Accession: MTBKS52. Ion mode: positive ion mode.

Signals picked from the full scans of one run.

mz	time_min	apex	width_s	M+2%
269.976	1.42	1.7e1	4	-
104.053	1.43	3.5e1	5	-
134.038	1.44	1.3e1	4	-
275.984	1.45	9.5e0	5	-
158.965	1.45	2.5e1	6	-
542.061	1.47	1.7e1	4	-
426.007	1.47	1.5e1	5	-
601.068	1.47	9.5e0	4	-
227.014	1.48	5.6e1	8	-
143.032	1.49	5.8e1	6	-
222.061	1.49	4.1e1	7	-
130.047	1.49	2.8e1	8	-
462.979	1.49	2.7e1	6	-
588.057	1.49	2.3e1	4	-
405.981	1.50	5.3e1	7	-
244.986	1.50	2.7e1	5	-
421.023	1.50	1.1e1	5	-
125.023	1.51	5.9e1	7	-
141.018	1.51	5.4e1	4	-
664.107	1.51	4.5e1	6	-
148.058	1.51	3.1e1	12	-
461.966	1.51	1.7e1	4	-
145.046	1.51	9.2e0	5	-
165.056	1.51	5.9e1	5	-
111.010	1.51	4.8e1	3	-
230.989	1.51	4.4e1	5	-
524.047	1.51	2.2e1	5	-
439.988	1.52	3.6e1	3	-
123.006	1.52	1.6e1	6	-
450.978	1.53	4.3e1	7	-
407.018	1.53	2.4e1	5	-
102.089	1.53	2.0e1	13	-
187.107	1.53	1.1e1	4	-
442.980	1.54	2.3e1	2	-
147.030	1.55	3.6e1	9	-
175.025	1.55	3.5e1	6	-
335.951	1.55	3.3e1	4	-
391.984	1.55	2.1e1	4	-
121.062	1.55	1.0e1	3	-
440.982	1.56	5.8e1	3	-
215.019	1.56	4.9e1	8	-
248.031	1.56	2.7e1	5	-
544.067	1.56	2.1e1	9	-
193.033	1.56	1.3e1	5	-
116.068	1.56	1.1e1	7	-
201.956	1.56	3.5e1	3	-
245.940	1.59	1.4e1	3	-
113.963	1.60	2.4e1	12	-
406.129	1.60	1.3e1	6	-
229.152	1.62	3.6e1	4	-
115.042	1.66	1.0e1	4	-
337.594	1.68	3.8e1	5	-
130.968	1.68	2.4e1	8	-
568.140	1.70	2.4e1	3	-
673.178	1.70	2.3e1	9	-
153.039	1.70	1.7e1	4	-
228.966	1.71	3.7e1	7	-
348.068	1.71	3.4e1	3	-
182.077	1.72	2.3e1	4	-
338.088	1.73	2.4e1	4	-
275.986	1.74	1.4e1	4	-
170.078	1.75	2.9e1	3	-
113.965	1.75	2.8e1	11	-
130.967	1.75	2.6e1	9	-
292.125	1.76	1.6e1	4	-
121.063	1.77	3.5e1	4	-
143.037	1.78	1.5e1	4	-
538.128	1.79	4.1e1	7	-
257.562	1.79	1.5e1	3	-
148.062	1.80	2.1e1	5	-
816.278	1.80	1.3e1	4	-
217.117	1.80	1.0e1	6	-
172.057	1.81	1.4e1	3	-
104.110	1.83	1.0e1	6	-
187.111	1.83	1.0e1	6	-
298.993	1.84	1.1e1	4	-
115.043	1.84	1.1e1	4	-
205.117	1.85	2.0e1	4	-
217.949	1.86	2.8e1	6	-
524.193	1.87	3.0e1	5	-
119.049	1.88	4.7e1	5	-
666.067	1.88	4.6e1	3	-
298.559	1.88	3.0e1	3	-
275.564	1.88	2.5e1	3	-
667.082	1.88	2.4e1	4	-
308.586	1.88	2.1e1	5	-
381.087	1.88	1.8e1	4	-
309.084	1.88	1.4e1	2	-
350.038	1.88	1.1e1	3	-
241.155	1.89	5.5e1	13	-
152.056	1.89	5.0e1	3	-
102.089	1.89	2.2e1	12	-
259.039	1.89	2.2e1	5	-
213.124	1.90	2.0e1	5	-
219.048	1.90	1.8e1	4	-
143.115	1.90	1.3e1	3	-
154.998	1.90	1.3e1	3	-
247.133	1.91	3.8e1	8	-
170.043	1.91	3.5e1	5	-
142.052	1.91	1.7e1	4	-
169.013	1.93	4.8e1	6	-
169.010	1.94	4.4e1	4	-
133.106	1.95	4.4e1	4	-
130.965	1.95	2.4e1	10	-
121.067	1.96	2.0e1	4	-
307.082	1.98	2.4e1	5	-
143.959	1.98	1.0e1	5	-
219.134	2.00	3.9e1	4	-
702.122	2.00	1.4e1	4	-
269.522	2.00	9.1e0	4	-
322.074	2.00	2.2e1	5	-
130.964	2.02	2.9e1	3	-
258.146	2.02	2.8e1	3	-
116.069	2.02	2.4e1	5	-
516.232	2.03	2.3e1	3	-
148.058	2.03	9.7e0	5	-
288.201	2.04	3.9e1	4	-
370.177	2.04	1.8e1	3	-
111.023	2.04	1.2e1	6	-
193.123	2.05	1.9e1	4	-
137.049	2.05	1.6e1	2	-
186.071	2.05	1.6e1	4	-
171.107	2.09	1.3e1	3	-
326.182	2.10	1.4e1	3	-
155.000	2.11	1.7e1	4	-
307.075	2.11	1.1e1	5	-
268.100	2.12	3.7e1	4	-
322.086	2.12	1.3e1	11	-
158.959	2.13	5.6e1	9	-
156.031	2.14	1.4e1	3	-
203.137	2.16	3.0e1	3	-
258.145	2.16	1.2e1	5	-
111.015	2.16	1.0e1	6	-
569.128	2.19	2.7e1	4	-
259.073	2.19	1.6e1	3	-
114.970	2.19	1.5e1	7	-
112.960	2.19	1.1e1	4	-
481.101	2.20	3.8e1	4	-
115.963	2.20	1.0e1	5	-
221.095	2.21	2.8e1	3	-
299.082	2.22	1.4e1	3	-
375.187	2.25	1.1e1	4	-
491.197	2.26	2.7e1	3	-
102.091	2.26	2.7e1	32	-
160.077	2.27	5.0e1	2	-
130.963	2.27	2.6e1	3	-
151.094	2.27	2.0e1	4	-
296.117	2.27	3.2e1	4	-
209.048	2.28	3.3e1	4	-
239.099	2.28	2.9e1	3	-
166.084	2.28	1.5e1	3	-
121.029	2.28	1.2e1	3	-
186.953	2.33	2.1e1	8	-
286.146	2.33	1.9e1	5	-
554.959	2.33	1.0e1	3	-
288.200	2.34	1.1e1	3	-
100.510	2.35	1.2e1	3	-
215.136	2.37	3.7e1	7	-
186.957	2.38	2.2e1	12	-
345.146	2.38	1.2e1	3	-
143.960	2.38	9.2e0	5	-
111.983	2.39	1.1e1	6	-
305.127	2.41	3.5e1	4	-
114.968	2.41	1.2e1	5	-
157.998	2.41	1.0e1	3	-
162.022	2.41	9.8e0	4	-
321.097	2.42	5.8e1	3	-
328.196	2.42	1.6e1	3	-
121.085	2.42	1.1e1	3	-
362.176	2.43	1.4e1	3	-
117.933	2.43	1.1e1	6	-
111.019	2.44	2.3e1	15	-
130.967	2.45	4.2e1	30	-
138.055	2.46	2.3e1	4	-
158.003	2.47	1.0e1	4	-
186.954	2.49	2.1e1	5	-
215.134	2.50	2.0e1	2	-
145.938	2.50	1.3e1	5	-
219.967	2.51	4.5e1	2	-
318.167	2.52	2.7e1	3	-
107.045	2.54	1.8e1	5	-
102.093	2.54	1.6e1	4	-
149.058	2.55	4.6e1	4	-
103.054	2.55	4.0e1	4	-
745.371	2.55	1.9e1	3	-
168.088	2.55	1.2e1	4	-
186.954	2.56	2.0e1	3	-
432.235	2.56	1.1e1	4	-
348.179	2.58	2.3e1	5	-
137.058	2.59	3.7e1	4	-
434.160	2.60	5.8e1	7	-
182.977	2.60	1.1e1	6	-
311.121	2.60	4.6e1	3	-
128.952	2.60	4.2e1	49	-
111.020	2.60	2.4e1	8	-
115.966	2.61	1.0e1	4	-
130.969	2.63	4.2e1	4	-
112.014	2.63	1.0e1	6	-
169.049	2.64	1.8e1	4	-
114.971	2.64	1.3e1	11	-
227.099	2.65	3.1e1	3	-
185.128	2.65	1.4e1	6	-
249.122	2.66	2.9e1	4	-
157.132	2.66	1.8e1	4	-
139.023	2.66	9.7e0	11	-
182.082	2.66	1.2e1	4	-
102.089	2.69	2.4e1	13	-
202.110	2.71	4.5e1	3	-
221.121	2.71	4.4e1	3	-
201.123	2.72	3.9e1	3	-
111.017	2.72	1.9e1	8	-
505.210	2.72	1.6e1	4	-
186.954	2.73	2.9e1	5	-
116.069	2.73	9.1e0	8	-
247.126	2.75	2.7e1	3	-
186.959	2.75	2.4e1	8	-
516.238	2.75	2.1e1	4	-
246.143	2.76	3.8e1	3	-
145.931	2.76	1.4e1	2	-
139.024	2.77	9.3e0	4	-
143.118	2.78	1.2e1	4	-
120.081	2.78	1.1e1	4	-
112.076	2.78	1.0e1	2	-
114.968	2.81	1.3e1	4	-
102.093	2.82	2.4e1	5	-
158.006	2.82	1.0e1	5	-
110.018	2.82	1.1e1	9	-
130.966	2.83	4.4e1	16	-
159.030	2.84	2.5e1	4	-
259.044	2.85	5.8e1	3	-
132.102	2.85	3.8e1	4	-
189.125	2.87	4.3e1	2	-
179.125	2.90	1.1e1	3	-
100.509	2.91	1.1e1	3	-
314.185	2.92	2.4e1	3	-
229.151	2.93	3.4e1	9	-
328.193	2.93	2.3e1	4	-
320.134	2.93	1.8e1	3	-
335.112	2.93	5.3e1	3	-
135.100	2.93	3.8e1	3	-
159.961	2.96	1.2e1	9	-
114.972	2.96	1.1e1	6	-
102.094	2.98	2.7e1	7	-
112.016	2.98	1.0e1	5	-
185.983	2.99	1.5e1	7	-
186.958	3.02	2.5e1	13	-
182.979	3.03	2.0e1	5	-
112.012	3.04	1.0e1	4	-
584.205	3.05	2.8e1	3	-
115.964	3.05	1.3e1	9	-
100.508	3.05	1.1e1	3	-
201.008	3.06	1.0e1	5	-
197.997	3.07	1.5e1	3	-
523.255	3.07	1.2e1	4	-
114.964	3.08	1.3e1	4	-
916.221	3.09	2.0e1	2	-
604.286	3.09	1.0e1	4	-
116.073	3.10	1.5e1	4	-
169.982	3.10	1.2e1	4	-
102.091	3.11	2.5e1	9	-
128.951	3.12	4.2e1	20	-
302.215	3.12	1.3e1	3	-
186.955	3.13	2.4e1	3	-
332.188	3.15	2.4e1	3	-
155.003	3.16	2.3e1	10	-
186.959	3.18	2.5e1	8	-
261.146	3.19	2.2e1	3	-
146.059	3.20	5.6e1	3	-
263.138	3.20	3.4e1	3	-
221.086	3.20	1.5e1	3	-
406.136	3.22	5.9e1	3	-
483.047	3.22	5.8e1	3	-
140.046	3.22	2.9e1	3	-
102.088	3.23	2.5e1	5	-
335.074	3.23	1.5e1	2	-
158.077	3.23	1.0e1	4	-
402.222	3.23	1.0e1	4	-
130.964	3.25	4.5e1	12	-
599.157	3.25	2.5e1	3	-
111.987	3.25	1.4e1	4	-
114.969	3.25	1.3e1	7	-
110.017	3.26	1.3e1	8	-
100.507	3.26	1.1e1	3	-
728.230	3.28	1.2e1	4	-
102.092	3.29	2.2e1	5	-
143.963	3.31	9.1e0	4	-
259.111	3.33	1.5e1	3	-
757.222	3.34	3.6e1	4	-
188.073	3.34	1.0e1	4	-
115.965	3.35	1.3e1	19	-
128.953	3.37	4.3e1	17	-
581.154	3.37	2.3e1	5	-
130.967	3.40	4.4e1	36	-
600.153	3.40	1.4e1	5	-
433.233	3.40	1.3e1	5	-
417.235	3.40	1.2e1	3	-
552.258	3.41	3.5e1	3	-
111.018	3.41	3.0e1	33	-
155.002	3.43	2.8e1	4	-
111.981	3.43	1.4e1	8	-
102.092	3.44	2.9e1	27	-
193.080	3.44	1.5e1	2	-
110.020	3.44	1.3e1	4	-
100.510	3.44	1.0e1	8	-
303.147	3.46	1.5e1	3	-
130.965	3.48	4.2e1	5	-
473.264	3.48	1.9e1	5	-
112.014	3.48	1.3e1	4	-
111.022	3.52	2.6e1	4	-
433.223	3.52	1.7e1	3	-
259.106	3.53	2.8e1	10	-
703.206	3.54	4.3e1	2	-
457.107	3.55	5.8e1	3	-
127.073	3.55	4.9e1	3	-
594.798	3.55	3.8e1	2	-
743.205	3.55	3.5e1	4	-
342.172	3.55	3.3e1	4	-
595.310	3.55	2.1e1	4	-
381.073	3.55	1.4e1	3	-
439.199	3.57	1.4e1	4	-
147.044	3.58	1.9e1	5	-
111.983	3.58	1.2e1	4	-
607.602	3.59	5.0e1	4	-
645.118	3.59	1.3e1	4	-
143.958	3.59	1.2e1	4	-
603.134	3.61	4.2e1	4	-
338.541	3.61	2.1e1	3	-
130.156	3.63	3.0e1	2	-
349.263	3.63	1.9e1	3	-
115.968	3.64	1.7e1	2	-
295.168	3.65	4.6e1	3	-
369.123	3.65	1.6e1	4	-
112.014	3.66	1.3e1	7	-
728.214	3.66	1.3e1	3	-
111.986	3.66	1.3e1	4	-
565.160	3.66	1.2e1	7	-
100.506	3.66	1.1e1	8	-
393.149	3.67	1.2e1	4	-
667.133	3.67	1.1e1	5	-
467.117	3.68	5.0e1	3	-
128.951	3.69	4.6e1	21	-
147.042	3.70	4.5e1	5	-
280.083	3.70	3.4e1	4	-
263.139	3.70	3.1e1	4	-
402.154	3.70	2.7e1	2	-
115.968	3.70	1.2e1	7	-
128.955	3.71	3.6e1	6	-
616.257	3.71	2.4e1	3	-
306.143	3.71	1.4e1	2	-
407.174	3.71	1.4e1	6	-
424.216	3.71	1.1e1	4	-
743.204	3.72	4.3e1	4	-
130.966	3.72	3.8e1	20	-
459.271	3.72	1.1e1	5	-
112.961	3.73	9.7e0	6	-
186.957	3.74	2.4e1	3	-
111.981	3.74	1.5e1	4	-
408.177	3.76	5.5e1	4	-
110.021	3.76	9.9e0	6	-
345.209	3.77	2.1e1	3	-
744.210	3.78	1.7e1	4	-
634.543	3.78	1.7e1	4	-
143.959	3.78	1.1e1	7	-
1217.222	3.79	3.9e1	3	-
339.546	3.79	1.7e1	7	-
1794.355	3.80	3.8e1	2	-
584.811	3.80	2.6e1	5	-
1184.242	3.80	1.4e1	4	-
1213.206	3.80	1.0e1	5	-
461.115	3.81	2.2e1	5	-
675.071	3.81	2.1e1	4	-
177.056	3.81	2.3e1	4	-
924.123	3.81	1.5e1	4	-
667.114	3.82	1.0e1	3	-
128.950	3.85	3.5e1	9	-
1215.205	3.86	5.6e1	4	-
603.122	3.86	4.6e1	4	-
155.004	3.86	1.6e1	6	-
1163.287	3.86	3.2e1	3	-
600.109	3.87	4.8e1	3	-
1201.222	3.87	2.4e1	3	-
1182.208	3.89	4.8e1	2	-
567.347	3.89	3.6e1	3	-
359.231	3.89	1.4e1	3	-
215.076	3.90	3.1e1	2	-
445.117	3.90	2.0e1	3	-
620.072	3.90	1.8e1	5	-
549.157	3.90	1.5e1	3	-
332.029	3.90	1.4e1	3	-
529.114	3.90	1.3e1	5	-
724.082	3.91	4.4e1	3	-
385.121	3.92	4.5e1	3	-
757.186	3.92	2.3e1	3	-
1175.288	3.92	2.3e1	2	-
659.138	3.92	1.5e1	3	-
633.145	3.93	3.9e1	3	-
339.108	3.96	2.0e1	4	-
1000.109	3.96	1.9e1	4	-
179.063	3.97	1.1e1	5	-
130.967	3.97	4.5e1	20	-
